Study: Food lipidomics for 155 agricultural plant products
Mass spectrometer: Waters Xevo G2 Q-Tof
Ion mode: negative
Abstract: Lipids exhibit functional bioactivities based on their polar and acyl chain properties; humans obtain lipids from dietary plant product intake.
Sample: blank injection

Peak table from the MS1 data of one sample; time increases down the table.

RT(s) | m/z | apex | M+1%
640 | 123.054 | 1.8e2 | -
641 | 219.842 | 2.0e2 | -
641 | 121.040 | 8.9e1 | -
641 | 136.051 | 1.0e2 | -
641 | 485.278 | 1.3e2 | -
642 | 318.716 | 1.2e2 | -
642 | 324.717 | 1.6e2 | -
642 | 139.010 | 1.5e2 | -
642 | 134.037 | 1.7e2 | -
642 | 758.468 | 1.1e2 | -
642 | 238.874 | 1.0e2 | -
643 | 182.840 | 1.8e2 | -
643 | 201.958 | 2.5e2 | -
643 | 124.050 | 1.8e2 | -
643 | 119.948 | 1.5e2 | -
643 | 226.895 | 8.6e1 | -
643 | 148.049 | 2.8e2 | -
643 | 734.461 | 1.6e2 | -
643 | 107.026 | 1.3e2 | -
643 | 111.012 | 9.7e1 | -
644 | 123.055 | 2.7e2 | -
644 | 146.961 | 2.6e2 | -
644 | 162.836 | 1.5e2 | -
644 | 120.058 | 8.7e1 | -
644 | 221.842 | 2.8e2 | -
644 | 157.053 | 2.7e2 | -
644 | 219.840 | 1.9e2 | -
644 | 697.477 | 1.5e2 | -
645 | 261.882 | 2.1e2 | -
645 | 113.001 | 8.9e1 | -
645 | 288.753 | 3.3e2 | -
645 | 324.711 | 2.0e2 | -
645 | 669.453 | 2.7e2 | -
646 | 195.805 | 3.5e2 | -
646 | 142.882 | 2.9e2 | -
646 | 107.029 | 1.2e2 | -
646 | 199.806 | 2.2e2 | -
646 | 670.446 | 1.9e2 | -
646 | 691.443 | 1.4e2 | -
646 | 127.051 | 9.9e1 | -
